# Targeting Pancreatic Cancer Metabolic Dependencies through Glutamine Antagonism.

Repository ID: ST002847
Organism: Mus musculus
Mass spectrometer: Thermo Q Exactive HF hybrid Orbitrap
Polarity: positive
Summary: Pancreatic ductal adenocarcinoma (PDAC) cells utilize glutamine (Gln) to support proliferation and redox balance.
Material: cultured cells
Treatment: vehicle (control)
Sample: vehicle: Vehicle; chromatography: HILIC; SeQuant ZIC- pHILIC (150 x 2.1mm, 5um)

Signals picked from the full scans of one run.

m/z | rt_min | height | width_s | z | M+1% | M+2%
659.8228 | 17.91 | 4.0e4 | 5 | - | - | -
122.0009 | 17.91 | 3.8e4 | 32 | - | - | -
78.0778 | 17.91 | 3.7e4 | 12 | - | - | -
659.8999 | 17.91 | 3.0e4 | 9 | - | - | -
252.0481 | 17.95 | 3.2e4 | 44 | - | - | -
78.0664 | 18.00 | 3.3e4 | 17 | - | - | -
242.9070 | 18.07 | 5.2e4 | 138 | - | - | -
78.0540 | 18.07 | 3.1e4 | 5 | - | - | -
121.9785 | 18.09 | 4.3e4 | 21 | - | - | -
198.9434 | 18.09 | 3.8e4 | 85 | - | - | -
189.1345 | 18.11 | 1.6e5 | 23 | - | - | -
217.1068 | 18.20 | 3.0e4 | 23 | - | - | -
144.1020 | 18.25 | 3.8e4 | 22 | - | - | -
252.0482 | 18.25 | 3.7e4 | 20 | - | - | -
212.0340 | 18.25 | 3.6e4 | 18 | - | - | -
161.1284 | 18.29 | 1.8e5 | 28 | 1 | 6 | -
212.0338 | 18.32 | 3.7e4 | 7 | - | - | -
255.0970 | 18.34 | 6.5e4 | 39 | - | - | -
112.0871 | 18.38 | 2.2e5 | 582 | - | - | -
212.1500 | 18.43 | 6.6e4 | 46 | - | - | -
212.0404 | 18.43 | 4.8e4 | 15 | - | - | -
122.0022 | 18.45 | 3.0e4 | 24 | - | - | -
212.1519 | 18.48 | 5.7e4 | 19 | - | - | -
78.0785 | 18.52 | 2.9e4 | 20 | - | - | -
121.9574 | 18.61 | 3.2e4 | 46 | - | - | -
241.1542 | 18.61 | 3.1e4 | 78 | - | - | -
103.9558 | 18.63 | 1.1e5 | 82 | - | - | -
121.9805 | 18.63 | 4.0e4 | 9 | - | - | -
325.1596 | 18.67 | 9.2e4 | 24 | - | - | -
347.1414 | 18.67 | 4.0e4 | 28 | - | - | -
445.1631 | 18.70 | 7.6e4 | 134 | - | - | -
714.6406 | 18.72 | 3.0e4 | 15 | - | - | -
236.0724 | 18.74 | 1.3e5 | 133 | - | - | -
121.9789 | 18.74 | 4.2e4 | 15 | - | - | -
193.0948 | 18.81 | 8.0e4 | 70 | - | - | -
137.0709 | 18.81 | 5.5e4 | 26 | - | - | -
252.0482 | 18.83 | 4.3e4 | 54 | - | - | -
121.9663 | 18.85 | 8.4e4 | 198 | - | - | -
251.0538 | 18.90 | 5.7e4 | 111 | - | - | -
405.1981 | 18.94 | 5.8e4 | 141 | - | - | -
212.0402 | 18.99 | 5.7e4 | 7 | - | - | -
212.0339 | 19.03 | 4.7e4 | 72 | - | - | -
122.0016 | 19.03 | 3.1e4 | 23 | - | - | -
78.0783 | 19.08 | 3.4e4 | 15 | - | - | -
121.9793 | 19.15 | 4.4e4 | 15 | - | - | -
252.0483 | 19.15 | 3.7e4 | 21 | - | - | -
78.0788 | 19.15 | 3.4e4 | 9 | - | - | -
121.9807 | 19.17 | 5.3e4 | 7 | - | - | -
122.0026 | 19.17 | 3.7e4 | 11 | - | - | -
78.0672 | 19.17 | 3.5e4 | 5 | - | - | -
78.0768 | 19.19 | 4.0e4 | 9 | - | - | -
212.0400 | 19.24 | 7.3e4 | 8 | 1 | 15 | -
121.9756 | 19.26 | 5.3e4 | 27 | - | - | -
121.9993 | 19.26 | 4.5e4 | 13 | - | - | -
121.9558 | 19.26 | 4.1e4 | 15 | - | - | -
103.9557 | 19.28 | 1.1e5 | 5 | - | - | -
121.9662 | 19.28 | 7.8e4 | 11 | - | - | -
88.0762 | 19.30 | 1.7e5 | 298 | - | - | -
121.9775 | 19.30 | 6.2e4 | 11 | - | - | -
423.1810 | 19.30 | 4.2e4 | 20 | - | - | -
89.0918 | 19.30 | 4.0e4 | 24 | - | - | -
78.0658 | 19.30 | 3.9e4 | 17 | - | - | -
78.0544 | 19.30 | 3.3e4 | 11 | - | - | -
78.0767 | 19.32 | 4.1e4 | 9 | - | - | -
121.9565 | 19.32 | 3.2e4 | 16 | - | - | -
191.0766 | 19.35 | 2.0e5 | 24 | - | - | -
199.0907 | 19.35 | 1.7e5 | 21 | - | - | -
154.1236 | 19.35 | 1.4e5 | 22 | - | - | -
154.1299 | 19.35 | 4.6e4 | 21 | - | - | -
243.2064 | 19.35 | 3.2e4 | 70 | - | - | -
129.1023 | 19.37 | 1.1e5 | 28 | - | - | -
136.1000 | 19.37 | 8.3e4 | 21 | - | - | -
212.0387 | 19.37 | 8.2e4 | 27 | - | - | -
121.9968 | 19.37 | 4.6e4 | 9 | - | - | -
78.0638 | 19.37 | 4.4e4 | 18 | - | - | -
239.0832 | 19.37 | 4.0e4 | 22 | - | - | -
231.0691 | 19.37 | 3.4e4 | 28 | - | - | -
121.9739 | 19.39 | 5.7e4 | 22 | - | - | -
78.0748 | 19.39 | 4.5e4 | 10 | - | - | -
121.9522 | 19.39 | 4.2e4 | 17 | - | - | -
152.0567 | 19.39 | 3.4e4 | 55 | - | - | -
78.0532 | 19.41 | 3.6e4 | 28 | - | - | -
487.9052 | 19.41 | 3.0e4 | 27 | - | - | -
212.1515 | 19.50 | 6.6e4 | 16 | - | - | -
78.0518 | 19.56 | 3.7e4 | 13 | - | - | -
212.1494 | 19.65 | 5.2e4 | 20 | - | - | -
252.0483 | 19.65 | 3.7e4 | 37 | - | - | -
78.0754 | 19.68 | 3.2e4 | 11 | - | - | -
78.0529 | 19.70 | 3.1e4 | 14 | - | - | -
78.0645 | 19.70 | 3.0e4 | 18 | - | - | -
121.9662 | 19.75 | 9.1e4 | 53 | - | - | -
121.9819 | 19.92 | 3.2e4 | 5 | - | - | -
121.9998 | 19.95 | 3.5e4 | 7 | - | - | -
242.9069 | 19.97 | 4.8e4 | 174 | - | - | -
121.9735 | 20.01 | 4.3e4 | 4 | - | - | -
78.0748 | 20.01 | 4.0e4 | 7 | - | - | -
121.9519 | 20.01 | 3.9e4 | 9 | - | - | -
78.0636 | 20.01 | 3.6e4 | 9 | - | - | -
121.9745 | 20.03 | 6.3e4 | 5 | - | - | -
78.0521 | 20.03 | 4.5e4 | 5 | - | - | -
244.1903 | 20.03 | 4.4e4 | 551 | - | - | -
198.9435 | 20.03 | 3.1e4 | 70 | - | - | -
78.0760 | 20.06 | 3.4e4 | 18 | - | - | -
103.9557 | 20.08 | 1.2e5 | 47 | - | - | -
212.0404 | 20.08 | 5.2e4 | 13 | - | - | -
78.0752 | 20.08 | 4.3e4 | 5 | - | - | -
88.0762 | 20.10 | 1.5e5 | 14 | - | - | -
121.9778 | 20.10 | 5.8e4 | 9 | - | - | -
121.9986 | 20.10 | 4.6e4 | 9 | - | - | -
193.1335 | 20.10 | 4.0e4 | 51 | - | - | -
243.2063 | 20.12 | 3.4e4 | 113 | - | - | -
175.0773 | 20.14 | 7.7e4 | 12 | - | - | -
121.9751 | 20.14 | 7.6e4 | 12 | - | - | -
710.0753 | 20.14 | 3.8e4 | 30 | - | - | -
78.0749 | 20.16 | 5.4e4 | 9 | - | - | -
121.9727 | 20.19 | 7.8e4 | 4 | - | - | -
212.1502 | 20.19 | 7.7e4 | 18 | - | - | -
170.0961 | 20.19 | 3.0e4 | 46 | - | - | -
116.0707 | 20.21 | 1.5e5 | 38 | - | - | -
185.1714 | 20.21 | 7.6e4 | 26 | 2 | 35 | -
121.9971 | 20.21 | 5.8e4 | 7 | - | - | -
78.0633 | 20.21 | 5.4e4 | 16 | - | - | -
70.0658 | 20.21 | 5.1e4 | 23 | - | - | -
158.1539 | 20.21 | 3.9e4 | 176 | - | - | -
171.1379 | 20.21 | 3.2e4 | 77 | - | - | -
170.1174 | 20.21 | 3.0e4 | 170 | - | - | -
158.0923 | 20.25 | 2.0e5 | 31 | - | - | -
103.9557 | 20.25 | 1.4e5 | 11 | - | - | -
121.9775 | 20.25 | 6.4e4 | 8 | - | - | -
194.1174 | 20.25 | 4.3e4 | 81 | - | - | -
386.2052 | 20.28 | 2.1e5 | 29 | - | - | -
130.0974 | 20.28 | 1.7e5 | 27 | - | - | -
197.1006 | 20.28 | 1.3e5 | 22 | - | - | -
187.1311 | 20.28 | 1.2e5 | 29 | - | - | -
229.0907 | 20.28 | 8.1e4 | 25 | - | - | -
212.0336 | 20.28 | 6.5e4 | 54 | - | - | -
219.0824 | 20.28 | 5.5e4 | 23 | - | - | -
78.0627 | 20.28 | 5.4e4 | 14 | - | - | -
176.9613 | 20.28 | 5.2e4 | 92 | - | - | -
229.1167 | 20.28 | 4.5e4 | 23 | - | - | -
180.9039 | 20.28 | 4.1e4 | 122 | - | - | -
184.5321 | 20.28 | 3.0e4 | 30 | - | - | -
100.0396 | 20.28 | 3.0e4 | 70 | - | - | -
189.0982 | 20.28 | 3.0e4 | 30 | - | - | -
122.0845 | 20.30 | 1.7e5 | 27 | - | - | -
185.0810 | 20.30 | 1.2e5 | 20 | - | - | -
121.9733 | 20.30 | 9.0e4 | 8 | - | - | -
175.0763 | 20.30 | 7.8e4 | 14 | - | - | -
212.0385 | 20.30 | 7.5e4 | 26 | - | - | -
70.0657 | 20.30 | 5.0e4 | 15 | - | - | -
487.8999 | 20.30 | 4.2e4 | 18 | - | - | -
217.1068 | 20.30 | 3.3e4 | 82 | - | - | -
103.9558 | 20.32 | 1.3e5 | 45 | - | - | -
78.0740 | 20.32 | 6.7e4 | 9 | - | - | -
121.9952 | 20.32 | 6.7e4 | 9 | - | - | -
121.9502 | 20.32 | 6.6e4 | 8 | - | - | -
78.0516 | 20.32 | 6.3e4 | 14 | - | - | -
198.1236 | 20.32 | 3.1e4 | 227 | - | - | -
78.0624 | 20.34 | 5.4e4 | 9 | - | - | -
75.0761 | 20.34 | 5.4e4 | 23 | - | - | -
241.1541 | 20.34 | 3.7e4 | 189 | - | - | -
280.2626 | 20.34 | 3.4e4 | 207 | - | - | -
212.1521 | 20.36 | 5.8e4 | 34 | - | - | -
709.7894 | 20.36 | 4.0e4 | 10 | - | - | -
284.8695 | 20.36 | 3.2e4 | 20 | - | - | -
175.0769 | 20.38 | 6.8e4 | 12 | - | - | -
121.9515 | 20.38 | 5.2e4 | 23 | - | - | -
257.9320 | 20.38 | 4.8e4 | 22 | - | - | -
121.9732 | 20.40 | 9.0e4 | 14 | - | - | -
121.9960 | 20.40 | 5.5e4 | 8 | - | - | -
78.0519 | 20.40 | 4.5e4 | 10 | - | - | -
78.0746 | 20.40 | 4.5e4 | 8 | - | - | -
78.0636 | 20.42 | 4.3e4 | 8 | - | - | -
185.0365 | 20.42 | 3.4e4 | 14 | - | - | -
618.0712 | 20.42 | 3.0e4 | 15 | - | - | -
78.0514 | 20.45 | 5.6e4 | 10 | - | - | -
175.1601 | 20.45 | 5.1e4 | 12 | - | - | -
185.0814 | 20.49 | 1.0e5 | 20 | - | - | -
212.0335 | 20.49 | 6.7e4 | 13 | - | - | -
70.0658 | 20.49 | 4.7e4 | 17 | - | - | -
262.8876 | 20.49 | 3.5e4 | 20 | - | - | -
487.8944 | 20.49 | 3.5e4 | 10 | - | - | -
193.1336 | 20.51 | 3.7e4 | 82 | - | - | -
709.9320 | 20.53 | 3.5e4 | 38 | - | - | -
78.0633 | 20.56 | 3.3e4 | 8 | - | - | -
121.9756 | 20.62 | 4.8e4 | 12 | - | - | -
121.9970 | 20.62 | 4.2e4 | 7 | - | - | -
78.0750 | 20.62 | 4.1e4 | 20 | - | - | -
78.0529 | 20.62 | 3.8e4 | 17 | - | - | -
78.0639 | 20.65 | 3.9e4 | 23 | - | - | -
121.9744 | 20.69 | 5.6e4 | 17 | - | - | -
121.9526 | 20.71 | 4.1e4 | 17 | - | - | -
207.1093 | 20.71 | 3.9e4 | 12 | - | - | -
78.0523 | 20.71 | 3.6e4 | 12 | - | - | -
168.9460 | 20.73 | 3.4e4 | 109 | - | - | -
78.0755 | 20.76 | 3.3e4 | 8 | - | - | -
212.0403 | 20.80 | 5.2e4 | 19 | - | - | -
121.9549 | 20.82 | 3.4e4 | 8 | - | - | -
78.0764 | 20.82 | 3.0e4 | 7 | - | - | -
78.0536 | 20.82 | 2.9e4 | 11 | - | - | -
